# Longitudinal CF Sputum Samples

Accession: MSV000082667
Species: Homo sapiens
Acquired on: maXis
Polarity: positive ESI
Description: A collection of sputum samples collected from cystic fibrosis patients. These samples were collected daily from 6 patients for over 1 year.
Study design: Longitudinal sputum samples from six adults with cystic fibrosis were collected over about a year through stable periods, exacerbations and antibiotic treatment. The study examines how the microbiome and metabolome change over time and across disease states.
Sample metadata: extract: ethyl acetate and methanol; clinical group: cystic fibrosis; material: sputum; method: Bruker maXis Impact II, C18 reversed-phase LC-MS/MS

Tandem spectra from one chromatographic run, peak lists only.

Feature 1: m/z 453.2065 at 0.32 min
164.930 1
205.066 4
214.002 3
366.106 1
393.204 2
393.240 2
394.205 3
453.206 100

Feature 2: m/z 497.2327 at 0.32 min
164.930 2
198.862 1
205.065 2
365.101 6
437.231 5
497.232 100

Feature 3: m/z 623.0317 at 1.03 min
101.073 14
187.069 8
227.081 10
229.129 10
248.972 14
312.013 9
331.951 11
341.061 14
353.944 8
355.161 9
386.078 9
393.964 11
395.971 17
413.983 15
415.159 11
415.973 18
457.979 25
475.992 10
477.994 21
540.003 55
540.054 13
558.010 12
623.030 100

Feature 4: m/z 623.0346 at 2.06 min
192.103 43
215.114 44
247.993 38
332.917 43
345.028 49
346.826 35
364.840 46
370.952 33
394.923 63
413.976 70
423.081 39
454.418 52
455.978 31
477.998 65
490.849 51
494.020 43
508.867 32
540.002 94
558.016 100
606.163 33

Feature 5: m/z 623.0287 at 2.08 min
187.964 23
270.980 18
288.920 30
330.852 23
332.939 27
412.916 25
417.419 22
455.985 22
470.854 25
472.902 22
475.988 43
477.986 43
478.024 28
540.000 64
623.026 100

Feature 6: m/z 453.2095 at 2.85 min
97.078 8
104.053 9
110.075 16
111.093 10
119.047 10
123.044 9
136.077 24
159.083 8
166.054 10
221.086 8
223.157 10
228.093 9
235.150 9
237.114 8
242.194 10
244.134 8
253.178 9
283.149 10
289.209 13
300.062 10
304.174 9
308.125 8
322.238 8
329.087 12
350.134 10
371.098 10
421.200 9
453.210 100

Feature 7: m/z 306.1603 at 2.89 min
91.050 41
106.051 41
118.066 40
120.085 53
129.104 42
130.074 31
132.079 35
135.971 47
146.067 31
158.086 28
160.080 37
167.025 31
169.021 31
175.061 45
178.089 36
179.016 38
179.090 52
188.072 40
197.127 37
209.142 45
211.027 38
241.117 52
264.100 33
269.160 34
270.027 32
306.160 100

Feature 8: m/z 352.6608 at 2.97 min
84.084 12
106.066 33
110.072 33
120.081 44
136.076 21
146.058 13
160.042 20
162.041 12
163.041 26
174.053 17
175.099 11
178.037 9
182.080 12
192.047 18
195.090 14
199.083 11
202.113 9
205.045 11
219.126 9
226.110 9
243.134 13
249.098 10
258.101 18
275.122 28
283.148 11
303.155 12
314.134 16
350.188 100

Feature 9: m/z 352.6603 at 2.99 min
110.073 13
111.077 6
120.082 21
126.039 5
128.057 6
129.104 11
136.075 14
142.041 6
145.027 8
147.050 5
160.040 12
163.039 33
165.056 13
170.063 11
178.034 6
192.046 11
211.077 5
212.103 9
234.101 5
237.062 5
239.112 5
250.817 6
253.119 6
275.120 19
326.693 7
333.163 5
349.179 15
350.186 100

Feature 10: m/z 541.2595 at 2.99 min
110.072 9
112.024 7
128.090 9
155.080 7
158.085 13
169.134 7
171.077 7
175.091 12
187.141 15
195.087 15
199.152 8
219.042 9
226.090 9
238.074 8
259.152 11
261.104 7
267.037 8
277.098 10
280.122 9
312.065 11
317.116 9
317.154 9
372.193 8
397.114 9
497.223 27
500.363 7
516.674 7
541.257 100

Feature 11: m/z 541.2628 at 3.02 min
101.071 9
102.058 9
129.105 6
130.106 6
132.107 6
136.079 13
137.080 7
165.103 6
167.078 7
197.128 11
199.121 9
201.117 6
213.083 7
231.042 8
244.129 7
250.123 7
277.125 7
345.054 7
355.213 6
365.100 7
391.039 6
419.693 6
433.224 6
437.251 9
481.191 6
497.240 9
516.223 8
541.261 100

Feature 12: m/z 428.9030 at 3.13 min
84.047 8
89.062 16
110.072 10
124.090 7
129.102 30
132.108 7
133.059 18
133.088 100
136.074 9
156.103 7
177.111 45
197.124 10
201.115 7
215.138 14
221.138 12
229.124 10
229.153 7
239.149 8
243.132 12
244.141 7
245.184 8
267.105 8
283.180 8
299.716 7
324.154 7
371.224 18
390.823 7
415.253 79

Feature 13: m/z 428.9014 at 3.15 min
82.066 6
87.047 6
89.061 28
129.103 22
133.061 7
133.087 100
166.088 7
177.112 57
186.089 6
187.143 10
201.119 14
211.110 7
215.137 10
221.139 12
227.098 8
227.123 7
257.153 6
265.160 6
269.141 6
275.141 7
283.176 13
300.157 6
310.146 8
327.200 18
352.154 7
371.228 8
402.227 6
415.250 82

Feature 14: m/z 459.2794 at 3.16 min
84.086 6
87.046 16
89.062 100
119.054 9
120.083 13
129.103 31
133.087 76
136.077 14
141.101 6
143.119 10
173.128 7
175.146 7
177.114 22
178.114 6
183.113 7
185.110 6
189.096 6
196.124 7
199.073 8
201.124 15
215.138 10
221.141 12
225.174 6
227.099 6
231.098 9
263.071 8
286.145 6
315.201 6

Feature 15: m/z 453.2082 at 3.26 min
120.084 12
123.043 7
129.099 9
130.062 7
130.108 11
136.076 7
141.112 11
155.082 13
157.105 7
159.090 7
169.064 7
181.064 7
182.151 7
188.002 6
195.082 6
200.181 8
204.139 7
221.098 10
225.121 7
251.131 9
325.191 12
363.066 6
380.115 7
381.036 6
388.037 8
407.185 9
438.188 10
453.209 100

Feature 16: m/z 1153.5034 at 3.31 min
270.194 3
277.119 3
279.129 3
293.109 4
432.147 4
517.187 3
565.336 3
597.768 3
644.303 5
645.287 5
669.943 3
677.736 3
682.387 3
795.330 3
860.269 3
860.426 3
860.840 3
874.081 3
939.413 3
941.339 5
971.000 6
988.426 5
1040.331 4
1066.773 3
1086.491 4
1121.983 5
1128.552 3
1153.501 100

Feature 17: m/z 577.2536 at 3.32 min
101.074 23
120.082 32
121.086 14
133.086 18
166.087 49
185.165 100
187.072 15
187.143 13
199.067 14
201.123 25
203.102 13
213.159 46
215.139 15
229.155 20
231.110 18
263.137 13
276.140 23
277.116 42
278.124 16
294.145 29
300.193 16
317.109 12
405.172 12
421.682 15
428.137 13
432.142 24
541.247 16
567.252 18

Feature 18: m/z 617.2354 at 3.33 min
120.081 30
166.086 32
185.167 66
186.169 15
201.121 12
213.165 35
214.167 15
215.137 11
228.134 10
229.154 11
247.146 12
254.155 11
276.129 12
309.193 11
374.172 10
386.216 10
387.200 12
421.680 14
428.153 10
486.269 11
499.286 10
500.267 10
560.738 10
568.753 11
613.339 10
614.344 100
615.255 9
615.337 35

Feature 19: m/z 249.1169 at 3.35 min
100.991 8
104.035 8
115.008 5
117.041 16
130.045 12
137.012 10
139.054 26
145.018 50
152.057 6
161.065 44
162.068 8
163.028 13
172.038 6
174.080 9
181.039 32
181.075 6
183.078 34
189.043 41
196.083 7
205.094 20
207.053 58
218.099 6
226.174 6
227.105 35
229.103 7
233.069 100
242.204 7
249.116 69

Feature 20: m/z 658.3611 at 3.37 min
97.032 5
98.022 4
213.121 6
221.096 4
279.133 81
280.160 6
288.234 5
298.136 4
338.201 11
338.712 5
343.121 4
366.221 5
386.723 14
435.260 13
435.748 10
481.290 14
483.783 11
519.309 13
519.798 12
544.277 7
567.333 5
592.701 4
615.314 4
617.101 4
649.987 5
656.337 5
656.433 6
658.367 100

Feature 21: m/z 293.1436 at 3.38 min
110.079 9
120.081 16
136.053 8
137.094 8
145.022 11
149.015 9
161.065 17
163.074 7
174.068 11
178.044 6
178.134 6
181.030 8
183.081 9
189.046 9
196.082 19
197.025 9
207.051 22
209.098 9
215.053 8
218.098 7
227.099 26
233.067 18
233.159 10
249.113 15
251.081 22
271.127 38
277.092 42
293.143 100

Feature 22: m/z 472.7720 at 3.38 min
89.063 15
120.082 12
133.087 100
173.131 8
177.112 53
187.101 6
200.137 8
201.122 10
203.102 9
215.142 8
216.144 8
221.139 7
228.135 10
229.154 36
230.078 7
231.098 9
239.145 6
265.164 11
268.157 7
283.174 10
327.193 11
341.181 8
371.224 6
400.228 6
441.274 10
455.262 7
456.278 7
459.281 79

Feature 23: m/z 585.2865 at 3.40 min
86.097 1
110.074 3
143.120 2
159.084 3
186.128 2
203.064 2
215.140 2
223.126 1
235.115 2
254.148 2
273.104 1
284.126 2
287.144 1
310.140 1
318.097 1
348.201 1
356.193 1
425.222 2
425.304 1
427.670 2
442.151 1
495.741 1
521.732 1
525.307 2
539.147 1
541.243 4
542.252 2
585.284 100

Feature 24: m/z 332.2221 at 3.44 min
84.044 5
89.102 5
91.056 11
93.068 13
96.080 14
103.057 6
124.114 52
128.068 5
129.068 9
129.107 7
134.072 5
134.999 5
140.000 6
140.112 12
142.124 9
149.060 8
158.041 5
166.160 100
167.161 9
174.130 6
186.125 5
213.101 5
231.099 9
240.133 5
244.938 8
290.174 49
291.175 18
332.221 95

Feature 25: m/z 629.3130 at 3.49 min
102.056 4
110.070 3
116.090 2
120.083 5
129.101 3
132.114 3
141.067 3
185.093 4
197.127 3
215.139 5
225.131 4
229.156 3
241.079 2
243.138 3
259.088 5
261.137 2
280.154 2
286.132 2
372.181 3
390.176 3
408.155 3
437.196 4
501.237 3
541.616 3
585.288 10
586.289 4
614.330 3
629.314 100

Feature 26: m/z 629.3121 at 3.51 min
84.081 2
120.087 3
126.053 3
183.109 2
189.043 2
201.117 3
209.095 2
229.130 3
239.119 3
241.078 3
244.101 2
245.076 3
270.143 2
275.133 3
297.153 4
310.097 2
326.164 2
409.296 2
411.140 3
472.236 3
496.247 2
501.253 2
541.257 3
543.683 3
569.306 5
585.276 20
586.280 3
629.313 100

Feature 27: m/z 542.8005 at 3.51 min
86.099 28
89.061 18
133.088 41
136.074 28
177.110 17
182.079 18
187.109 15
199.181 75
200.186 19
201.091 19
201.122 19
203.101 100
211.146 24
226.155 27
227.176 16
231.098 48
235.099 17
239.105 18
243.135 20
267.130 24
282.110 20
325.184 15
326.163 19
384.225 17
415.208 19
484.272 18
532.275 17
541.251 28

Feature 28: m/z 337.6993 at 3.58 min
84.083 25
86.096 15
89.063 63
106.071 17
110.074 19
133.089 31
136.078 23
161.062 24
180.099 16
183.080 19
189.044 16
196.089 26
207.056 28
218.097 29
220.883 15
233.064 19
233.077 26
240.112 40
251.083 29
262.122 25
270.214 17
277.096 57
293.145 28
307.786 16
315.157 100
321.115 15
321.154 16
327.114 32

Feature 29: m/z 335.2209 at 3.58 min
84.087 46
89.063 77
106.066 30
110.074 41
120.080 38
129.109 30
133.084 100
136.071 34
155.077 43
175.082 37
177.114 30
189.045 32
189.077 54
202.085 38
203.034 33
218.103 46
233.069 56
251.078 75
253.135 32
257.077 31
262.116 33
271.128 72
277.093 58
278.094 30
291.169 36
315.159 99
315.656 81
321.118 37

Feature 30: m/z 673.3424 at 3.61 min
120.086 7
140.068 8
177.055 6
183.152 6
187.104 9
198.125 6
201.129 9
214.123 7
225.130 6
229.118 10
229.156 7
235.070 6
252.123 6
302.126 7
312.143 6
327.156 6
335.189 7
339.176 6
387.226 7
421.965 6
443.261 10
520.582 7
525.266 6
574.289 6
602.695 6
629.308 11
670.598 7
673.337 100

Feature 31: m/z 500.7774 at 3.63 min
120.079 8
129.104 11
131.083 11
145.100 7
159.092 42
173.129 100
185.093 8
197.130 9
201.122 14
215.140 77
216.139 13
229.154 10
246.103 8
258.144 10
272.128 7
298.156 12
300.178 7
303.168 7
315.182 10
349.730 9
392.204 7
400.222 13
410.199 14
412.238 11
428.221 9
466.057 7
486.253 25
487.260 7

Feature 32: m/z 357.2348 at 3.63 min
89.062 95
120.084 69
124.083 34
128.107 36
133.087 60
136.078 27
163.072 30
177.111 47
196.088 32
199.117 30
206.129 32
215.138 35
218.105 33
221.143 35
225.097 47
234.987 35
243.118 28
251.078 49
259.091 62
262.126 37
265.099 27
268.144 29
287.167 27
308.163 27
321.122 39
327.126 28
337.168 100
337.673 37

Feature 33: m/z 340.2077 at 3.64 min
89.058 47
102.059 23
110.073 56
110.115 28
124.115 25
126.059 23
130.047 19
130.066 36
133.086 47
161.069 22
183.122 22
189.045 24
201.119 24
205.084 27
233.066 20
241.110 39
252.094 22
261.144 21
277.094 23
292.086 22
296.114 21
298.008 24
298.266 24
303.106 25
316.158 35
321.108 19
337.672 100
338.174 64

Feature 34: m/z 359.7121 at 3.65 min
89.058 29
91.055 31
102.067 38
110.073 49
110.098 31
116.075 35
120.082 60
132.080 55
133.092 41
152.059 67
155.125 38
173.128 100
177.107 29
183.078 44
191.100 48
195.114 50
207.056 38
218.095 50
225.077 32
237.131 86
240.107 35
251.090 31
284.137 29
288.092 33
301.108 41
309.204 34
315.151 31
337.669 43

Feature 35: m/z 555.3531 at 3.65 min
120.080 10
129.105 17
147.115 12
166.087 8
201.122 14
215.135 9
218.151 14
219.152 6
229.156 6
258.147 7
263.098 6
263.136 5
279.133 7
297.162 5
325.151 7
345.165 5
371.251 6
389.220 6
399.257 5
411.234 7
443.751 5
457.259 5
468.365 11
488.286 5
489.195 5
510.306 6
515.606 5
555.356 100

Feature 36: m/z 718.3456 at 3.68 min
120.080 9
166.086 9
187.069 11
223.103 17
229.154 11
230.116 13
258.107 100
259.112 18
263.139 13
301.175 9
310.137 13
329.146 66
330.152 13
407.155 9
471.235 9
538.242 9
539.251 9
553.766 49
554.274 27
554.775 11
556.303 9
580.292 9
584.300 13
625.305 9
711.384 10
715.390 18
716.411 14
718.338 81

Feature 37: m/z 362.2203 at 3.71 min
102.069 37
110.069 26
115.047 26
118.072 25
120.082 64
130.066 23
132.100 32
133.084 74
133.105 25
137.080 26
152.061 25
177.115 94
182.086 24
183.200 29
196.018 24
214.090 24
214.192 31
253.099 24
298.104 50
320.102 26
324.157 25
336.225 37
339.164 26
341.262 26
348.164 23
359.178 62
359.681 100
360.177 77

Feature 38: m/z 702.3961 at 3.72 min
120.082 2
133.087 4
172.105 2
174.056 2
177.112 3
185.094 3
201.084 2
215.139 2
227.124 3
229.119 4
240.143 2
245.130 2
251.103 3
259.105 2
277.136 3
279.998 3
340.190 3
356.225 4
379.169 2
526.262 2
545.250 2
545.287 2
553.779 2
580.801 2
604.834 3
692.766 2
699.372 3
702.394 100

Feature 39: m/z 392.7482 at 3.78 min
89.061 14
113.070 7
133.087 9
139.092 7
152.109 35
156.101 6
166.087 7
166.117 6
170.116 54
171.120 14
177.119 10
183.105 7
201.123 100
201.157 7
202.123 12
229.138 7
231.059 7
233.136 7
233.173 7
239.148 10
241.045 7
309.148 7
312.209 7
326.099 7
349.243 7
350.656 7
363.730 7
384.270 7

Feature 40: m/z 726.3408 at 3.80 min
129.104 10
130.106 4
187.112 4
191.092 3
226.120 4
229.149 7
230.157 3
243.132 6
244.092 3
245.138 3
323.160 3
355.158 4
356.217 4
386.165 3
498.215 3
552.017 3
585.263 4
585.308 3
599.796 3
631.998 3
633.529 3
646.026 3
695.580 3
698.287 7
714.944 3
717.310 4
724.115 3
726.337 100

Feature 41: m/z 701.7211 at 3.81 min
158.095 26
215.137 24
229.157 23
310.222 38
312.150 25
372.181 24
379.178 23
381.163 24
382.686 23
384.212 29
431.727 24
442.131 25
444.200 24
446.736 23
462.283 27
497.202 30
498.186 27
564.325 23
625.786 29
633.347 54
645.583 24
668.654 28
694.676 27
698.120 32
698.314 27
699.292 23
699.890 40
701.723 100

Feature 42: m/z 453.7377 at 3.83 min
86.101 8
120.083 27
139.056 10
157.061 19
173.129 100
174.130 10
184.072 10
185.098 9
195.121 8
201.125 21
202.083 19
212.135 9
213.047 14
229.158 8
230.084 29
254.161 47
263.098 8
268.099 9
281.110 10
298.134 8
302.167 9
309.113 10
351.700 13
400.220 17
401.230 23
401.703 9
417.243 31
451.229 25

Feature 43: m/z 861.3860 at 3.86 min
138.060 9
155.082 9
215.142 9
229.160 13
249.130 8
344.971 9
402.180 10
609.335 8
623.806 8
630.784 9
631.292 9
679.563 9
684.616 9
707.213 9
760.239 10
762.591 8
796.754 8
823.957 11
846.576 8
851.106 8
851.648 9
853.092 11
853.153 18
857.116 9
858.046 13
858.919 8
859.388 15
861.381 100

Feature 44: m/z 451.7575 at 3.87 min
115.083 7
120.085 6
127.087 4
173.130 100
174.131 6
185.100 4
187.124 4
195.115 6
201.123 15
229.151 7
237.136 13
238.143 6
245.130 8
254.161 13
255.152 5
279.164 8
284.162 5
302.168 7
343.193 6
351.698 13
352.202 5
355.219 5
373.242 7
380.202 4
384.200 15
401.228 22
402.232 4
449.244 5

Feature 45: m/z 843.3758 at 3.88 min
184.164 7
227.101 9
263.139 10
268.178 9
309.224 8
415.255 9
461.250 11
501.180 9
502.178 6
570.785 7
572.243 6
579.193 7
611.352 10
651.203 7
689.664 7
696.142 7
724.434 8
737.701 10
770.757 9
772.254 7
806.756 6
821.406 8
835.915 9
837.059 8
839.167 7
840.229 7
841.872 7
843.376 100

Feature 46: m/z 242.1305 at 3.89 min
86.095 2
91.056 6
110.999 2
115.056 77
116.063 100
117.063 6
118.067 9
119.070 4
125.019 8
127.032 5
130.066 7
131.101 2
132.084 11
133.063 4
133.089 26
134.095 3
140.031 4
149.016 8
151.031 26
152.028 5
153.036 27
155.034 6
168.058 81
168.098 3
169.059 4
170.055 22
171.062 3
182.081 2

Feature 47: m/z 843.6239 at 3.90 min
202.101 2
229.154 3
268.140 2
388.107 4
412.140 2
473.188 4
501.187 4
509.176 2
549.309 2
572.213 5
608.250 2
614.979 2
623.793 2
647.286 2
701.850 2
774.349 3
775.349 2
783.727 3
795.378 2
801.296 2
802.621 2
826.259 2
827.870 2
840.124 2
843.623 100

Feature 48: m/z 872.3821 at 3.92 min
266.143 1
309.213 1
643.258 1
718.809 1
726.166 1
820.314 1
843.117 1
843.375 2
843.626 3
843.863 1
844.154 2
844.360 1
844.623 1
853.626 2
855.512 1
857.776 1
860.868 1
861.631 2
867.651 1
867.885 1
868.115 1
868.397 2
868.882 1
869.642 1
869.875 1
870.364 1
870.434 1
872.380 100

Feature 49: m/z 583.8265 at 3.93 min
86.099 25
118.085 26
183.077 40
189.121 89
200.101 85
212.099 28
229.153 36
263.137 34
285.159 29
297.193 27
299.168 51
317.174 34
325.149 50
327.181 24
342.175 26
367.169 25
385.221 25
396.188 50
413.215 42
414.217 30
425.738 47
453.239 63
498.293 53
509.271 31
524.283 30
525.289 42
526.296 100
527.300 49

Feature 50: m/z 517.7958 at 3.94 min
84.047 12
84.082 19
102.056 23
120.082 67
129.104 27
155.082 16
173.128 100
201.086 65
201.123 67
202.088 11
202.124 16
205.094 13
243.137 11
244.100 15
277.120 15
300.196 11
334.138 12
352.242 10
362.233 10
370.244 19
389.216 18
398.238 11
404.223 10
412.286 11
459.240 11
469.309 16
481.311 12
499.318 15

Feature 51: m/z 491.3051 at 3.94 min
103.059 18
120.083 25
155.084 27
181.113 16
187.074 32
196.076 18
201.123 40
203.140 100
206.962 17
211.146 30
228.133 23
229.125 20
232.100 30
263.139 43
264.135 19
284.124 79
288.080 17
355.280 19
383.271 44
386.218 20
390.250 25
413.256 17
418.262 17
424.866 17
435.213 17
468.368 65
486.254 18
488.263 24
